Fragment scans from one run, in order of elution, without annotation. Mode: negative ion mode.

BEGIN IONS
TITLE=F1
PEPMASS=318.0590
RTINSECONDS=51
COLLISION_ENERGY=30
318.0583 999
END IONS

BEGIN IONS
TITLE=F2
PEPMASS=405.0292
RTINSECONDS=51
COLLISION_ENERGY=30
196.9931 999
111.0083 911
191.0212 608
125.0083 552
168.9993 419
END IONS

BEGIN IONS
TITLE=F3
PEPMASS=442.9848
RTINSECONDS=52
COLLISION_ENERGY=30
234.9491 999
224.1375 354
END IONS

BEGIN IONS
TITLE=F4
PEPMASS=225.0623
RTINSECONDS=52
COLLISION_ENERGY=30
210.6610 999
END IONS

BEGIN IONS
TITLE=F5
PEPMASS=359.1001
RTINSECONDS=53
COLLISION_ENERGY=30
135.0451 999
END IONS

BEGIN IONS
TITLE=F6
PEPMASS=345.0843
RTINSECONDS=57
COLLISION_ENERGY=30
137.0239 999
END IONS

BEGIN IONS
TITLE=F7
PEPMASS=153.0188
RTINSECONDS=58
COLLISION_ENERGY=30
113.3589 999
END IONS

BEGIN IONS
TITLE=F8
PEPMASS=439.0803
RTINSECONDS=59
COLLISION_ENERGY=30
223.3589 999
101.3423 674
END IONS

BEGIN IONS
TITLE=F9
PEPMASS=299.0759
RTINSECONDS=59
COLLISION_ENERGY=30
137.0255 999
END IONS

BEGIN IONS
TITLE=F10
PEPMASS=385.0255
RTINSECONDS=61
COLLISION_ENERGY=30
161.0237 999
END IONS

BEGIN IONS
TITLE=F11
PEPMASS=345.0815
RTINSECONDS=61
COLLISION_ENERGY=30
137.0245 999
END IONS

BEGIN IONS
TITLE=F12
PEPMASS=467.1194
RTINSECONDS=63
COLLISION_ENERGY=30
153.0187 999
151.0385 752
END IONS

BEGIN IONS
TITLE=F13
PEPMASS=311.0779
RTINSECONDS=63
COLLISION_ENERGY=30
137.0251 999
END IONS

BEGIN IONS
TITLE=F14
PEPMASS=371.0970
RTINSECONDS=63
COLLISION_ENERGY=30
173.0468 999
END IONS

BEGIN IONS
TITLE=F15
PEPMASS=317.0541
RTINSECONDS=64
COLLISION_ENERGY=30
152.9848 999
END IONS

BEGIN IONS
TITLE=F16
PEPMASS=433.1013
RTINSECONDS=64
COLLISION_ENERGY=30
168.0057 999
428.1868 148
END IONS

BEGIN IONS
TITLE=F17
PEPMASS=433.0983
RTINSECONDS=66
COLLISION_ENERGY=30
168.0070 999
END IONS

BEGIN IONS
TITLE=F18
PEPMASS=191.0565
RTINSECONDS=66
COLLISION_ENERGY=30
111.0085 999
END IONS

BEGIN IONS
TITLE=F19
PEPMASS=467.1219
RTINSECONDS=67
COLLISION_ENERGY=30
153.0184 999
125.0230 620
343.3857 191
END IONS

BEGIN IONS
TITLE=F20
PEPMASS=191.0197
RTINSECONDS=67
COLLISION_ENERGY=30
137.0263 999
END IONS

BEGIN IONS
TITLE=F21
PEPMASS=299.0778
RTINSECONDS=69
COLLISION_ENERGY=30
126.9058 999
END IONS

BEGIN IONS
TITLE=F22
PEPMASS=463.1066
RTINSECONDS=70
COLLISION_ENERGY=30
168.0063 999
END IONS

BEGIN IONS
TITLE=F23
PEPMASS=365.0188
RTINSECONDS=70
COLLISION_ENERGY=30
109.0298 999
END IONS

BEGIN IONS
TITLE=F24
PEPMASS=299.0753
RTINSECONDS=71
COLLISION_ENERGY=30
126.9047 999
END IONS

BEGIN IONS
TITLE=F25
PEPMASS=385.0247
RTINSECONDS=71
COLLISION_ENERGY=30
153.0196 999
END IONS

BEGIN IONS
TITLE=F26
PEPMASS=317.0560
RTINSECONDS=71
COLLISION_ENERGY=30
225.0089 999
END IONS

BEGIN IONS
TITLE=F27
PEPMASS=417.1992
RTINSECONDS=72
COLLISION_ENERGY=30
244.1298 999
102.8688 460
END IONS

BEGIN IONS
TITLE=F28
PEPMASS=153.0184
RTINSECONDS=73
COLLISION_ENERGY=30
109.0297 999
END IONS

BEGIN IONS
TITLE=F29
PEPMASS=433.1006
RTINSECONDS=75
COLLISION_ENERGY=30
168.0064 999
END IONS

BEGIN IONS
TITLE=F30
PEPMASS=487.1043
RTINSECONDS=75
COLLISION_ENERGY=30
289.0707 999
END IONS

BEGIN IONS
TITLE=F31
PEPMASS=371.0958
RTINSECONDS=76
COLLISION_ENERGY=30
173.0463 999
END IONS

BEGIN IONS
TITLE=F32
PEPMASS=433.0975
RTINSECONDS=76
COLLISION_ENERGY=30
168.0063 999
158.9438 281
END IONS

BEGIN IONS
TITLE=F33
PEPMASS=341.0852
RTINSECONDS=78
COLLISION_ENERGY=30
161.0255 999
135.0454 488
END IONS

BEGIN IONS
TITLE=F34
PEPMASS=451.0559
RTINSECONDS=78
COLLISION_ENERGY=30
289.0721 999
245.0814 870
125.0240 254
179.0344 245
203.0716 235
165.0187 222
205.0506 198
191.0546 164
161.0248 138
271.0592 98
137.0241 88
135.0439 88
149.0245 82
123.0449 64
END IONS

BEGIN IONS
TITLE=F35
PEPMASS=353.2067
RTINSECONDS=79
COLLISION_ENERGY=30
191.0560 999
135.0448 832
179.0345 317
134.0369 71
127.0390 41
173.0461 29
107.0494 28
111.0445 22
161.0236 22
191.1310 21
135.1163 21
155.0338 20
END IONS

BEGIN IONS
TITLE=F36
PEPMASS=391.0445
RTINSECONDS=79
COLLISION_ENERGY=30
216.9915 999
END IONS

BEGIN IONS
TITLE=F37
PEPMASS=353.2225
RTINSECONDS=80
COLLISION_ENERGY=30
191.0558 999
135.0448 862
179.0344 338
134.0369 78
161.0236 53
127.0399 47
173.0463 29
191.1487 27
107.0500 22
END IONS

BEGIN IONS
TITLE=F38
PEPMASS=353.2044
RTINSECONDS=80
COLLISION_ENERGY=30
191.0561 999
135.0448 819
179.0348 385
134.0372 101
161.0241 53
173.0444 45
127.0394 44
191.1363 36
111.0439 21
155.0336 21
END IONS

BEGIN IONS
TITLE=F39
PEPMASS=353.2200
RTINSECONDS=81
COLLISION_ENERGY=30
191.0557 999
135.0450 834
179.0347 367
134.0369 96
127.0393 41
135.1147 35
111.0446 33
161.0245 31
191.1428 26
173.0451 22
END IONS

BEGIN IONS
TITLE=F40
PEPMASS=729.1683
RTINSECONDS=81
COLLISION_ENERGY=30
375.0697 999
END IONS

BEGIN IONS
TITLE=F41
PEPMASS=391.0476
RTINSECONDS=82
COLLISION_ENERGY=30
216.9934 999
135.0465 498
361.3605 249
END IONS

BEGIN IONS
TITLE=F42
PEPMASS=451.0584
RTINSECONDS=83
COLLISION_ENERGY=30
289.0726 999
245.0820 415
203.0707 217
179.0346 168
125.0236 160
137.0233 157
205.0502 148
123.0455 117
161.0258 112
109.0302 112
151.0402 93
271.0597 93
221.0839 56
END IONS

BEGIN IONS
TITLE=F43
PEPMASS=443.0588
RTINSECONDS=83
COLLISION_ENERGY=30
375.0682 999
135.0453 929
201.0153 723
191.0566 626
END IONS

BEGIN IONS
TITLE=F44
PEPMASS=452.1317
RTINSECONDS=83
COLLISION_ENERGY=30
290.0706 999
246.0870 397
END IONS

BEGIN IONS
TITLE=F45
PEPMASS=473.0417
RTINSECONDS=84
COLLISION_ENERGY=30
191.0548 999
375.0717 821
201.0166 469
END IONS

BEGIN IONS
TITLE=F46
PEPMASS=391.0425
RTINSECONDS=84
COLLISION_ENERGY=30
216.9903 999
141.8522 331
END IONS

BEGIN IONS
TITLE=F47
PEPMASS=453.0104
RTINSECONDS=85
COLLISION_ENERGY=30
443.7455 999
END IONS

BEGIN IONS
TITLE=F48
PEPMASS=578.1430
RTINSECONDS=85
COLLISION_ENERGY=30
125.0229 999
408.0816 964
289.0723 924
END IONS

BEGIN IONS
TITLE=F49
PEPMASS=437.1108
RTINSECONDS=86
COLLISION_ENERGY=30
165.0182 999
216.9893 651
201.0160 468
END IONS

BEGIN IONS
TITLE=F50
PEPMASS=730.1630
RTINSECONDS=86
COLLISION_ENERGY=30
376.0731 999
375.0693 946
END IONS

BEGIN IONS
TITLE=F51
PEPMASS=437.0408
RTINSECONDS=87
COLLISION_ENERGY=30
179.0352 999
275.0194 777
201.0162 711
165.0209 660
391.0373 601
135.0450 500
374.3336 299
END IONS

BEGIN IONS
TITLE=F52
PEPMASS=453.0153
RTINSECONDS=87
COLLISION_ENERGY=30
262.9622 999
END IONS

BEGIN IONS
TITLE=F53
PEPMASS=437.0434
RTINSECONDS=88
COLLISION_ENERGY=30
216.9876 999
179.0338 836
165.0200 756
275.1797 513
275.0085 489
END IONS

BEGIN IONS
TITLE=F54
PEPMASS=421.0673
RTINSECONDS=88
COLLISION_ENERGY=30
201.0167 999
375.0695 846
179.0352 371
157.0259 163
END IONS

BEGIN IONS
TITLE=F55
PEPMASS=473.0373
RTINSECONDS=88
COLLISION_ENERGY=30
191.0546 999
179.0354 402
END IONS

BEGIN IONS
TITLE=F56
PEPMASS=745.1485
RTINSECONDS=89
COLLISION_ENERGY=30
391.0457 999
375.0701 792
232.7333 172
END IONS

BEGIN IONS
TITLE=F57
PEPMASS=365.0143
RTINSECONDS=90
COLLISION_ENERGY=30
153.0189 999
109.0292 536
108.0220 418
210.9906 376
END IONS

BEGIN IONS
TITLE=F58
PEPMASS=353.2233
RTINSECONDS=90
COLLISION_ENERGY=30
191.0562 999
135.0448 819
179.0347 303
134.0367 95
161.0239 34
173.0453 33
127.0393 32
111.0454 21
191.1494 21
191.1389 20
END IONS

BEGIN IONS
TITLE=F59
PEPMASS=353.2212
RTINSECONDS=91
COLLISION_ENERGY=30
191.0560 999
135.0448 782
179.0347 324
134.0367 76
173.0446 33
161.0243 31
127.0398 29
135.1103 24
191.1436 23
191.1292 21
111.0449 21
END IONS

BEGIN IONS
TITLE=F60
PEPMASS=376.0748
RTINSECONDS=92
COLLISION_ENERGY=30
201.0165 999
202.0214 729
158.0286 489
180.0401 438
162.0245 296
END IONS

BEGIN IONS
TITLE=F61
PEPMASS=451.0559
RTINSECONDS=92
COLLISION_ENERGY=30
289.0721 999
245.0812 491
179.0347 264
205.0502 227
203.0706 221
125.0239 181
137.0234 139
151.0394 127
191.0562 121
161.0588 113
187.0411 104
165.0187 100
227.0711 93
109.0285 85
123.0441 80
162.0310 67
271.0631 65
149.0224 57
112.1174 56
184.2083 54
231.0275 43
188.0472 42
END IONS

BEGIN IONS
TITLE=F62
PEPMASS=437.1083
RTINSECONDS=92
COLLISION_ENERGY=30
165.0182 999
391.0455 437
216.9874 274
122.3490 98
END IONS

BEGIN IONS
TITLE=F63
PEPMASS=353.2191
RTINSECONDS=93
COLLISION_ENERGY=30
191.0559 999
135.0448 829
179.0347 331
134.0369 84
127.0396 44
161.0240 42
191.1324 31
107.0490 30
173.0445 28
135.1176 24
155.0337 23
191.1467 22
END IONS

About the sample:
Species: Ipomoea batatas
Mass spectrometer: Shimadzu LCMS-9030
Preparation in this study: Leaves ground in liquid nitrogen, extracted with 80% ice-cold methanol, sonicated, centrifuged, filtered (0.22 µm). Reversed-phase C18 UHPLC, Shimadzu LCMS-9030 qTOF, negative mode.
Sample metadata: strain: Bellevue; material: leaves; method: reversed-phase C18, negative mode, Shimadzu LCMS-9030 qTOF; extract: 80% methanol; sample source: leaves Biological Replication
Study: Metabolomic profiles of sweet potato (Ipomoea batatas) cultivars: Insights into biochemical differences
